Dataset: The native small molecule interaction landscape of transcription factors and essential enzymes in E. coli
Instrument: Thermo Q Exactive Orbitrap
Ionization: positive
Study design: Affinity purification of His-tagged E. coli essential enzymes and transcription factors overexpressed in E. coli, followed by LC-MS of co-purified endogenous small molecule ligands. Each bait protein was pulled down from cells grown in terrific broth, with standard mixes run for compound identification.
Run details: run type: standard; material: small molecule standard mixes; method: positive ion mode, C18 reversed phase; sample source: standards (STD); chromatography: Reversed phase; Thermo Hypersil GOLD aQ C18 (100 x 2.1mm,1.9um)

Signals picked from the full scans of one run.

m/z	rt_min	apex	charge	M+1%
376.154	4.36	6.0e4	-	-
290.925	4.36	5.0e4	-	-
392.286	4.36	4.9e4	-	-
399.346	4.36	4.1e4	-	-
276.123	4.38	2.3e5	-	-
595.344	4.38	2.0e5	-	-
479.115	4.38	2.0e5	-	-
375.200	4.38	1.9e5	1	41
511.128	4.38	1.9e5	-	-
484.106	4.38	1.9e5	-	-
171.065	4.38	1.9e5	-	-
290.174	4.38	1.8e5	-	-
181.101	4.38	1.8e5	-	-
650.329	4.38	1.6e5	-	-
380.388	4.38	1.6e5	-	-
459.227	4.38	1.5e5	-	-
173.096	4.38	1.5e5	-	-
466.171	4.38	1.4e5	-	-
520.181	4.38	1.2e5	-	-
785.339	4.38	1.1e5	-	-
525.145	4.38	1.1e5	-	-
165.070	4.38	1.0e5	-	-
440.261	4.38	1.0e5	-	-
479.289	4.38	1.0e5	-	-
272.164	4.38	9.8e4	-	-
185.117	4.38	5.6e4	-	-
271.226	4.38	5.0e4	-	-
762.380	4.39	2.7e5	1	40
415.274	4.39	2.3e5	-	-
356.165	4.39	1.6e5	-	-
213.125	4.39	1.3e5	-	-
271.133	4.39	1.3e5	-	-
269.138	4.39	1.1e5	-	-
358.202	4.39	8.9e4	-	-
167.143	4.39	8.8e4	-	-
817.367	4.39	7.1e4	-	-
374.253	4.39	6.3e4	-	-
349.219	4.39	5.9e4	-	-
263.200	4.39	4.7e4	-	-
779.329	4.39	4.3e4	-	-
489.227	4.41	2.5e5	-	-
267.159	4.41	2.4e5	-	-
452.300	4.41	2.2e5	-	-
289.179	4.41	1.7e5	-	-
318.300	4.41	1.4e5	-	-
407.115	4.41	9.6e4	-	-
475.178	4.41	9.1e4	-	-
305.174	4.41	9.0e4	-	-
521.183	4.41	8.3e4	-	-
494.348	4.41	7.0e4	-	-
205.158	4.41	7.0e4	-	-
175.073	4.41	6.5e4	-	-
259.130	4.41	5.5e4	-	-
347.221	4.41	5.2e4	-	-
388.269	4.41	4.8e4	-	-
459.214	4.41	4.3e4	-	-
317.211	4.41	3.9e4	-	-
406.353	4.42	2.2e5	-	-
362.327	4.42	1.3e5	-	-
312.196	4.42	1.2e5	-	-
415.189	4.42	9.8e4	-	-
318.281	4.42	9.3e4	-	-
197.153	4.42	9.3e4	-	-
231.138	4.42	7.7e4	-	-
272.258	4.42	7.4e4	-	-
265.142	4.42	4.5e4	-	-
185.154	4.42	4.0e4	-	-
450.378	4.44	2.4e5	-	-
207.174	4.44	2.1e5	-	-
443.209	4.44	1.2e5	-	-
745.347	4.44	1.1e5	-	-
310.201	4.44	1.1e5	-	-
273.206	4.44	8.0e4	-	-
209.190	4.44	7.6e4	-	-
287.221	4.44	5.2e4	-	-
266.183	4.44	3.7e4	-	-
248.164	4.44	3.6e4	-	-
249.078	4.46	2.4e5	-	-
309.081	4.46	2.1e5	-	-
245.083	4.46	2.1e5	-	-
592.235	4.46	2.0e5	-	-
215.095	4.46	2.0e5	-	-
494.405	4.46	1.9e5	-	-
404.125	4.46	1.7e5	-	-
261.099	4.46	1.5e5	-	-
298.120	4.46	1.1e5	-	-
294.112	4.46	9.2e4	-	-
304.097	4.46	9.2e4	-	-
609.426	4.46	9.0e4	-	-
221.190	4.46	8.7e4	-	-
467.098	4.46	8.2e4	-	-
191.179	4.46	7.2e4	-	-
215.057	4.46	6.9e4	-	-
323.096	4.46	5.9e4	-	-
436.152	4.46	5.5e4	-	-
197.078	4.46	5.4e4	-	-
456.066	4.46	5.3e4	-	-
507.099	4.46	5.1e4	-	-
363.216	4.46	4.4e4	-	-
403.214	4.47	2.1e5	-	-
259.109	4.47	2.0e5	-	-
233.106	4.47	2.0e5	-	-
291.071	4.47	1.7e5	-	-
277.073	4.47	1.4e5	-	-
256.263	4.47	1.3e5	-	-
291.089	4.47	1.1e5	-	-
247.122	4.47	1.1e5	-	-
430.889	4.47	1.0e5	-	-
244.263	4.47	8.4e4	-	-
267.090	4.47	8.3e4	-	-
432.884	4.47	7.6e4	-	-
247.205	4.47	6.9e4	-	-
538.431	4.47	6.9e4	-	-
446.164	4.47	5.3e4	-	-
251.143	4.47	4.8e4	-	-
283.206	4.47	3.9e4	-	-
319.181	4.49	1.9e5	1	27
408.180	4.49	1.5e5	-	-
337.074	4.49	1.2e5	-	-
281.051	4.49	6.7e4	-	-
198.185	4.49	6.0e4	-	-
326.175	4.49	5.5e4	-	-
239.058	4.49	4.6e4	-	-
353.194	4.49	4.4e4	-	-
218.868	4.49	4.1e4	-	-
300.061	4.49	3.6e4	-	-
359.240	4.51	2.7e5	-	-
314.151	4.51	2.7e5	-	-
224.128	4.51	2.5e5	-	-
290.154	4.51	1.9e5	-	-
297.082	4.51	1.8e5	-	-
367.209	4.51	1.3e5	-	-
225.043	4.51	1.2e5	-	-
327.216	4.51	7.6e4	-	-
287.139	4.51	6.6e4	-	-
237.960	4.51	5.6e4	-	-
227.022	4.51	5.0e4	-	-
241.038	4.51	4.8e4	-	-
349.163	4.51	4.6e4	-	-
314.211	4.52	2.3e5	-	-
159.080	4.52	1.7e5	-	-
284.128	4.52	1.6e5	-	-
443.183	4.52	1.6e5	-	-
471.285	4.52	1.3e5	-	-
410.196	4.52	1.1e5	1	37
201.127	4.52	9.5e4	-	-
456.248	4.52	7.5e4	-	-
331.188	4.52	3.4e4	-	-
348.195	4.54	2.1e5	-	-
327.078	4.54	2.0e5	-	-
445.161	4.54	2.0e5	-	-
412.212	4.54	1.7e5	1	39
831.382	4.54	1.5e5	1	53
450.168	4.54	9.7e4	-	-
427.116	4.54	9.6e4	-	-
288.289	4.54	9.2e4	-	-
291.195	4.54	8.5e4	-	-
349.200	4.54	8.3e4	-	-
471.083	4.54	4.1e4	-	-
192.972	4.54	3.8e4	-	-
303.158	4.56	2.8e5	-	-
845.398	4.56	1.9e5	1	70
161.096	4.56	1.7e5	-	-
299.162	4.56	1.3e5	-	-
263.164	4.56	8.6e4	-	-
496.165	4.56	6.8e4	-	-
270.315	4.56	6.7e4	-	-
409.211	4.56	6.4e4	-	-
186.185	4.56	5.8e4	-	-
486.305	4.56	5.5e4	-	-
159.117	4.56	4.1e4	-	-
381.278	4.56	4.0e4	-	-
205.970	4.56	3.4e4	-	-
296.222	4.57	2.2e5	1	32
247.167	4.57	1.3e5	-	-
257.151	4.57	1.0e5	-	-
189.164	4.57	7.3e4	-	-
466.222	4.57	5.8e4	-	-
239.201	4.57	5.5e4	-	-
223.133	4.57	4.2e4	-	-
380.388	4.57	4.0e4	-	-
225.131	4.57	3.6e4	-	-
308.900	4.57	3.1e4	-	-
291.159	4.59	1.5e5	-	-
283.132	4.59	1.0e5	-	-
301.177	4.59	8.5e4	-	-
311.221	4.59	5.6e4	-	-
319.079	4.59	5.4e4	-	-
558.125	4.59	4.8e4	-	-
200.237	4.59	4.3e4	-	-
224.143	4.60	2.3e5	-	-
454.278	4.60	2.3e5	-	-
291.088	4.60	1.4e5	-	-
288.081	4.60	1.4e5	-	-
306.185	4.60	1.4e5	-	-
432.178	4.60	1.2e5	1	34
380.379	4.60	1.0e5	-	-
467.225	4.60	9.9e4	-	-
292.086	4.60	8.3e4	-	-
422.195	4.60	8.2e4	-	-
